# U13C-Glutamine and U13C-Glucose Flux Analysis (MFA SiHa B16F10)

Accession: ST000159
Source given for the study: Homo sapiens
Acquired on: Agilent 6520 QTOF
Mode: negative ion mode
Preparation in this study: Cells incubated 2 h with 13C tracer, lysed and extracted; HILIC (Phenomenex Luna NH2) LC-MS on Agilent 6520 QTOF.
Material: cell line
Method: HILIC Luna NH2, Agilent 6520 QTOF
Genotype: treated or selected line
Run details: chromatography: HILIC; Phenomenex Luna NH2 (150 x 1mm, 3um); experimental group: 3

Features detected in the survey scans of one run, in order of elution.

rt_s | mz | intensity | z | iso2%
476 | 822.590 | 1.2e3 | 1 | -
477 | 193.053 | 3.0e3 | - | -
478 | 791.544 | 1.3e3 | - | -
479 | 177.038 | 2.3e3 | - | -
479 | 148.040 | 1.5e3 | - | -
479 | 835.565 | 1.1e3 | - | -
481 | 419.957 | 1.8e3 | - | -
481 | 466.172 | 1.3e3 | - | -
482 | 79.957 | 3.0e3 | - | -
482 | 523.027 | 1.9e3 | - | -
483 | 834.571 | 1.8e3 | - | -
484 | 166.017 | 2.7e3 | - | -
484 | 134.059 | 2.4e3 | - | -
484 | 787.033 | 1.6e3 | - | -
484 | 345.112 | 1.4e3 | - | -
484 | 1126.122 | 1.3e3 | - | -
484 | 289.054 | 1.1e3 | - | -
485 | 771.061 | 4.3e3 | - | -
485 | 120.039 | 2.0e3 | - | -
485 | 848.560 | 1.6e3 | 1 | -
486 | 374.034 | 4.5e3 | - | -
486 | 999.109 | 3.7e3 | 1 | 49
486 | 191.098 | 1.2e3 | - | -
486 | 912.051 | 1.1e3 | - | -
487 | 896.075 | 3.2e3 | 1 | -
487 | 646.045 | 2.7e3 | 1 | 28
487 | 522.033 | 1.4e3 | - | -
488 | 875.096 | 3.5e3 | - | -
488 | 396.017 | 1.4e3 | - | -
488 | 272.004 | 1.2e3 | - | -
489 | 877.092 | 1.6e3 | 1 | -
489 | 1021.091 | 1.6e3 | 1 | 48
489 | 773.058 | 1.5e3 | - | -
490 | 909.600 | 3.7e3 | - | -
490 | 1124.125 | 2.3e3 | - | -
490 | 502.049 | 1.7e3 | - | -
490 | 466.168 | 1.2e3 | - | -
491 | 967.999 | 1.4e3 | - | -
491 | 898.074 | 1.4e3 | - | -
492 | 537.005 | 2.5e3 | - | -
493 | 775.531 | 1.2e3 | 1 | -
494 | 763.523 | 3.0e3 | - | -
494 | 235.178 | 1.9e3 | - | -
495 | 286.976 | 4.1e3 | - | -
496 | 272.099 | 1.4e3 | - | -
497 | 834.590 | 2.0e3 | - | -
497 | 272.998 | 2.0e3 | - | -
497 | 196.026 | 1.9e3 | - | -
498 | 910.604 | 2.1e3 | - | -
499 | 859.616 | 2.0e3 | - | -
499 | 764.530 | 1.4e3 | - | -
501 | 133.048 | 2.1e3 | - | -
501 | 164.068 | 1.1e3 | - | -
502 | 330.121 | 1.8e3 | - | -
502 | 417.998 | 1.2e3 | - | -
502 | 725.524 | 1.1e3 | - | -
503 | 833.601 | 3.4e3 | - | -
503 | 132.010 | 1.9e3 | - | -
503 | 215.060 | 1.6e3 | - | -
503 | 281.018 | 1.5e3 | - | -
503 | 835.602 | 1.3e3 | - | -
504 | 265.045 | 4.6e3 | 1 | -
504 | 877.628 | 3.2e3 | 1 | 21
504 | 903.642 | 1.6e3 | 1 | -
504 | 171.135 | 1.1e3 | - | -
505 | 330.116 | 1.7e3 | - | -
506 | 259.089 | 3.5e3 | - | -
506 | 255.008 | 1.2e3 | - | -
507 | 867.569 | 1.5e3 | 1 | -
508 | 860.618 | 1.1e3 | - | -
510 | 286.098 | 2.1e3 | - | -
510 | 289.057 | 1.2e3 | - | -
514 | 193.051 | 2.0e3 | - | -
515 | 181.963 | 2.7e3 | - | -
517 | 249.032 | 4.6e3 | - | -
517 | 345.090 | 2.2e3 | - | -
518 | 176.038 | 2.4e3 | - | -
521 | 204.063 | 1.7e3 | - | -
524 | 798.551 | 1.4e3 | - | -
526 | 824.558 | 1.5e3 | - | -
526 | 146.024 | 1.1e3 | - | -
527 | 746.543 | 1.2e3 | - | -
528 | 766.537 | 3.8e3 | - | -
528 | 576.494 | 1.3e3 | - | -
530 | 232.920 | 1.3e3 | - | -
531 | 797.550 | 2.8e3 | - | -
531 | 823.565 | 2.8e3 | - | -
531 | 327.026 | 2.3e3 | - | -
531 | 718.527 | 2.2e3 | 1 | 30
532 | 574.492 | 2.2e3 | - | -
532 | 341.028 | 1.2e3 | - | -
532 | 958.973 | 1.2e3 | - | -
533 | 248.969 | 2.3e3 | - | -
533 | 176.036 | 1.8e3 | - | -
533 | 777.556 | 1.2e3 | - | -
533 | 802.559 | 1.1e3 | - | -
533 | 825.565 | 1.1e3 | - | -
534 | 339.032 | 2.7e3 | - | -
534 | 329.091 | 1.9e3 | - | -
535 | 767.540 | 1.8e3 | - | -
535 | 316.065 | 1.4e3 | - | -
535 | 326.030 | 1.2e3 | - | -
536 | 443.129 | 4.5e3 | 1 | -
536 | 813.546 | 2.7e3 | - | -
536 | 210.928 | 1.5e3 | - | -
536 | 245.092 | 1.3e3 | - | -
537 | 236.083 | 2.0e3 | - | -
537 | 178.006 | 1.2e3 | - | -
538 | 120.044 | 1.9e3 | - | -
538 | 231.130 | 1.2e3 | - | -
539 | 800.542 | 4.8e3 | - | -
539 | 368.243 | 1.6e3 | - | -
540 | 725.528 | 2.0e3 | - | -
540 | 312.901 | 1.1e3 | - | -
541 | 176.006 | 3.0e3 | - | -
541 | 745.545 | 2.4e3 | - | -
542 | 331.096 | 1.5e3 | - | -
543 | 801.545 | 2.5e3 | - | -
543 | 635.207 | 2.3e3 | - | -
543 | 846.580 | 1.6e3 | 1 | 54
543 | 445.209 | 1.2e3 | 1 | -
544 | 369.238 | 2.5e3 | - | -
545 | 776.549 | 2.6e3 | - | -
545 | 330.913 | 1.4e3 | - | -
546 | 724.526 | 3.5e3 | - | -
546 | 263.051 | 2.0e3 | - | -
547 | 519.107 | 2.4e3 | 1 | 48
547 | 332.072 | 1.8e3 | - | -
547 | 341.031 | 1.3e3 | - | -
547 | 312.904 | 1.1e3 | - | -
548 | 245.094 | 1.6e3 | - | -
548 | 326.030 | 1.4e3 | - | -
549 | 210.930 | 1.1e3 | - | -
551 | 304.059 | 1.7e3 | - | -
551 | 372.140 | 1.1e3 | - | -
552 | 327.028 | 2.7e3 | - | -
552 | 180.061 | 1.6e3 | - | -
552 | 778.559 | 1.4e3 | - | -
553 | 274.048 | 4.1e3 | - | -
553 | 330.079 | 1.8e3 | - | -
554 | 215.029 | 2.1e3 | - | -
554 | 332.077 | 1.9e3 | - | -
554 | 637.206 | 1.6e3 | - | -
555 | 304.062 | 1.7e3 | - | -
555 | 187.104 | 1.6e3 | - | -
556 | 846.553 | 1.4e3 | - | -
556 | 210.926 | 1.4e3 | - | -
556 | 231.131 | 1.2e3 | - | -
556 | 262.056 | 1.1e3 | - | -
557 | 793.559 | 1.7e3 | - | -
557 | 316.063 | 1.6e3 | - | -
557 | 265.145 | 1.6e3 | - | -
557 | 402.132 | 1.3e3 | - | -
557 | 390.123 | 1.1e3 | - | -
558 | 263.049 | 1.7e3 | - | -
558 | 254.091 | 1.1e3 | - | -
558 | 372.134 | 1.1e3 | - | -
559 | 223.046 | 3.7e3 | - | -
559 | 215.068 | 2.9e3 | - | -
559 | 256.097 | 1.9e3 | - | -
559 | 115.018 | 1.3e3 | - | -
560 | 252.084 | 2.6e3 | - | -
560 | 444.136 | 1.6e3 | - | -
561 | 218.088 | 3.8e3 | - | -
561 | 132.010 | 2.5e3 | - | -
561 | 255.232 | 1.9e3 | - | -
561 | 391.119 | 1.3e3 | - | -
561 | 328.147 | 1.2e3 | - | -
563 | 288.065 | 2.6e3 | - | -
563 | 636.209 | 1.2e3 | - | -
563 | 637.211 | 1.2e3 | - | -
564 | 792.554 | 4.3e3 | - | -
565 | 826.558 | 2.9e3 | 1 | -
565 | 155.044 | 2.0e3 | - | -
565 | 208.068 | 1.2e3 | - | -
566 | 131.080 | 4.6e3 | - | -
566 | 391.126 | 1.2e3 | - | -
567 | 332.070 | 2.2e3 | - | -
567 | 846.524 | 1.9e3 | - | -
567 | 519.117 | 1.7e3 | 1 | -
567 | 326.037 | 1.3e3 | - | -
568 | 330.082 | 2.0e3 | - | -
569 | 232.921 | 1.6e3 | - | -
570 | 176.035 | 1.1e3 | - | -
570 | 848.525 | 1.1e3 | 1 | -
571 | 750.543 | 3.1e3 | 1 | -
571 | 389.121 | 2.6e3 | - | -
571 | 278.112 | 2.1e3 | - | -
571 | 290.064 | 1.3e3 | - | -
572 | 210.930 | 1.7e3 | - | -
572 | 703.533 | 1.1e3 | - | -
573 | 276.047 | 1.7e3 | - | -
573 | 754.552 | 1.5e3 | 1 | -
574 | 846.535 | 1.6e3 | 1 | -
574 | 259.918 | 1.1e3 | - | -
575 | 312.905 | 2.5e3 | - | -
575 | 257.923 | 1.6e3 | - | -
575 | 180.065 | 1.2e3 | - | -
575 | 346.090 | 1.2e3 | - | -
576 | 810.554 | 1.3e3 | - | -
576 | 333.094 | 1.2e3 | - | -
577 | 208.932 | 4.5e3 | - | -
577 | 329.092 | 3.0e3 | - | -
577 | 276.931 | 1.4e3 | - | -
578 | 330.917 | 3.0e3 | - | -
578 | 332.914 | 1.6e3 | - | -
578 | 316.071 | 1.5e3 | - | -
578 | 756.552 | 1.1e3 | 1 | -
579 | 331.101 | 2.8e3 | - | -
579 | 312.909 | 2.4e3 | - | -
579 | 388.128 | 2.3e3 | - | -
579 | 263.052 | 2.2e3 | - | -
579 | 304.067 | 1.8e3 | - | -
579 | 444.134 | 1.4e3 | - | -
579 | 317.095 | 1.3e3 | - | -
579 | 372.135 | 1.3e3 | - | -
579 | 730.540 | 1.2e3 | - | -
579 | 364.129 | 1.1e3 | - | -
580 | 328.149 | 2.3e3 | - | -
580 | 782.563 | 2.1e3 | - | -
580 | 220.090 | 1.4e3 | - | -
580 | 374.141 | 1.2e3 | - | -
581 | 754.547 | 1.6e3 | - | -
582 | 803.564 | 3.6e3 | - | -
582 | 982.996 | 3.0e3 | 1 | -
582 | 120.040 | 1.6e3 | - | -
582 | 130.083 | 1.4e3 | - | -
582 | 395.966 | 1.1e3 | - | -
582 | 840.572 | 1.1e3 | - | -
583 | 269.976 | 1.5e3 | - | -
583 | 783.567 | 1.2e3 | - | -
584 | 215.069 | 4.7e3 | - | -
584 | 305.007 | 3.6e3 | - | -
584 | 217.115 | 2.3e3 | - | -
584 | 195.042 | 2.0e3 | - | -
584 | 253.049 | 1.5e3 | - | -
584 | 419.095 | 1.3e3 | - | -
584 | 173.091 | 1.3e3 | - | -
584 | 316.059 | 1.3e3 | - | -
584 | 390.120 | 1.2e3 | - | -
584 | 271.980 | 1.2e3 | - | -
584 | 392.959 | 1.1e3 | - | -
585 | 334.058 | 2.7e3 | - | -
585 | 808.564 | 2.3e3 | 1 | -
585 | 283.089 | 1.7e3 | - | -
585 | 323.095 | 1.4e3 | - | -
586 | 236.059 | 4.7e3 | - | -
586 | 309.082 | 3.3e3 | 1 | -
586 | 196.011 | 2.0e3 | - | -
586 | 311.090 | 1.3e3 | - | -
587 | 780.564 | 4.0e3 | 1 | -
587 | 312.091 | 3.6e3 | 1 | -
587 | 225.030 | 2.4e3 | - | -
587 | 196.008 | 1.9e3 | - | -
587 | 225.083 | 1.7e3 | - | -
587 | 120.038 | 1.6e3 | - | -
588 | 206.069 | 4.5e3 | - | -
588 | 305.010 | 3.8e3 | - | -
588 | 298.989 | 3.5e3 | - | -
588 | 337.082 | 2.6e3 | - | -
588 | 294.081 | 2.3e3 | - | -
588 | 252.086 | 2.2e3 | - | -
588 | 148.990 | 2.1e3 | - | -
588 | 226.025 | 1.7e3 | - | -
588 | 286.104 | 1.5e3 | - | -
588 | 340.096 | 1.4e3 | - | -
588 | 302.999 | 1.2e3 | - | -
589 | 117.034 | 3.3e3 | - | -
589 | 261.058 | 3.0e3 | - | -
589 | 308.103 | 1.9e3 | - | -
589 | 238.066 | 1.6e3 | - | -
589 | 305.112 | 1.2e3 | - | -
589 | 301.043 | 1.1e3 | - | -
590 | 114.024 | 2.7e3 | - | -
590 | 311.086 | 1.4e3 | - | -
590 | 92.035 | 1.4e3 | - | -
591 | 281.080 | 1.5e3 | - | -
591 | 89.025 | 1.2e3 | - | -
592 | 282.079 | 4.4e3 | - | -
592 | 291.995 | 4.3e3 | - | -
592 | 130.051 | 2.9e3 | - | -
592 | 272.986 | 2.6e3 | - | -
592 | 152.001 | 2.5e3 | - | -
592 | 408.081 | 2.1e3 | 1 | -
592 | 195.051 | 1.9e3 | - | -
592 | 524.295 | 1.7e3 | - | -
592 | 269.980 | 1.4e3 | - | -
592 | 290.995 | 1.3e3 | - | -
592 | 278.072 | 1.3e3 | - | -
592 | 130.082 | 1.3e3 | - | -
592 | 291.097 | 1.3e3 | - | -
593 | 288.985 | 3.8e3 | - | -
593 | 1010.026 | 2.5e3 | 1 | -
593 | 1013.036 | 2.3e3 | 1 | -
593 | 135.045 | 1.5e3 | - | -
593 | 287.987 | 1.3e3 | - | -
594 | 405.069 | 2.0e3 | - | -
595 | 422.101 | 1.6e3 | - | -
595 | 519.112 | 1.1e3 | - | -
596 | 291.101 | 1.5e3 | - | -
596 | 195.045 | 1.5e3 | - | -
596 | 778.571 | 1.1e3 | - | -
597 | 149.055 | 1.5e3 | - | -
597 | 523.284 | 1.2e3 | - | -
597 | 419.096 | 1.2e3 | - | -
598 | 242.079 | 2.1e3 | - | -
598 | 319.008 | 1.7e3 | - | -
598 | 330.922 | 1.3e3 | - | -
599 | 161.995 | 1.2e3 | - | -
599 | 126.017 | 1.2e3 | - | -
599 | 162.067 | 1.1e3 | - | -
600 | 283.265 | 2.0e3 | - | -
600 | 116.035 | 1.9e3 | - | -
600 | 316.116 | 1.6e3 | - | -
600 | 319.130 | 1.4e3 | - | -
600 | 333.063 | 1.4e3 | - | -
600 | 423.103 | 1.3e3 | - | -
601 | 522.282 | 3.4e3 | - | -
602 | 345.095 | 1.8e3 | - | -
602 | 104.035 | 1.3e3 | - | -
602 | 272.992 | 1.1e3 | - | -
603 | 702.533 | 2.6e3 | 1 | -
603 | 334.140 | 1.2e3 | - | -
604 | 116.071 | 1.6e3 | - | -
605 | 442.133 | 3.5e3 | - | -
605 | 324.079 | 2.0e3 | - | -
606 | 452.176 | 3.7e3 | 1 | -
606 | 216.038 | 3.3e3 | - | -
606 | 356.102 | 1.7e3 | - | -
606 | 558.362 | 1.4e3 | - | -
606 | 451.177 | 1.3e3 | - | -
607 | 256.077 | 4.4e3 | - | -
607 | 271.098 | 3.6e3 | - | -
607 | 120.037 | 1.5e3 | - | -
607 | 728.551 | 1.3e3 | - | -
607 | 399.056 | 1.1e3 | - | -
608 | 304.067 | 2.2e3 | - | -
609 | 323.079 | 4.7e3 | - | -
609 | 226.089 | 3.1e3 | - | -
609 | 445.198 | 2.4e3 | - | -
609 | 549.171 | 1.9e3 | - | -
610 | 437.204 | 4.4e3 | - | -
610 | 255.232 | 2.4e3 | 1 | -
610 | 281.093 | 1.1e3 | - | -
611 | 88.041 | 3.1e3 | - | -
611 | 144.031 | 1.5e3 | - | -
611 | 429.110 | 1.1e3 | - | -
612 | 171.137 | 1.1e3 | - | -
613 | 164.039 | 2.9e3 | - | -
613 | 465.170 | 1.8e3 | - | -
614 | 400.054 | 3.3e3 | 1 | -
614 | 844.606 | 1.8e3 | - | -
614 | 275.107 | 1.4e3 | - | -
615 | 137.035 | 2.1e3 | - | -
617 | 248.972 | 2.4e3 | - | -
617 | 304.064 | 2.0e3 | - | -
617 | 309.112 | 1.6e3 | - | -
617 | 261.056 | 1.2e3 | - | -
617 | 731.545 | 1.1e3 | - | -
618 | 134.047 | 3.5e3 | - | -
618 | 129.042 | 2.8e3 | - | -
618 | 227.201 | 1.4e3 | - | -
618 | 211.069 | 1.2e3 | - | -
618 | 340.107 | 1.1e3 | - | -
619 | 217.081 | 4.1e3 | - | -
619 | 193.054 | 2.9e3 | - | -
619 | 130.043 | 1.2e3 | - | -
620 | 272.006 | 2.3e3 | - | -
620 | 332.081 | 1.1e3 | - | -
621 | 287.142 | 4.3e3 | 2 | -
621 | 730.542 | 1.8e3 | - | -
621 | 790.576 | 1.2e3 | - | -
622 | 331.110 | 1.7e3 | - | -
623 | 152.996 | 2.2e3 | - | -
623 | 274.046 | 2.0e3 | - | -
623 | 778.589 | 1.2e3 | - | -
623 | 288.067 | 1.2e3 | - | -
623 | 194.049 | 1.1e3 | - | -
624 | 274.052 | 1.8e3 | - | -
624 | 296.070 | 1.4e3 | 1 | -
625 | 429.103 | 2.3e3 | 1 | -
625 | 345.088 | 2.1e3 | - | -
625 | 275.105 | 1.6e3 | - | -
625 | 220.096 | 1.1e3 | - | -
625 | 350.110 | 1.1e3 | - | -
626 | 140.012 | 4.7e3 | - | -
626 | 451.086 | 1.8e3 | - | -
626 | 285.047 | 1.1e3 | - | -
627 | 391.102 | 2.4e3 | - | -
627 | 225.059 | 2.4e3 | - | -
627 | 819.594 | 1.2e3 | - | -
627 | 365.155 | 1.1e3 | - | -
628 | 768.551 | 2.4e3 | 1 | -
628 | 806.597 | 2.2e3 | - | -
628 | 728.549 | 1.5e3 | - | -
629 | 194.940 | 1.3e3 | - | -
629 | 272.109 | 1.2e3 | - | -
629 | 318.144 | 1.1e3 | - | -
630 | 804.607 | 4.2e3 | - | -
632 | 104.035 | 1.2e3 | - | -
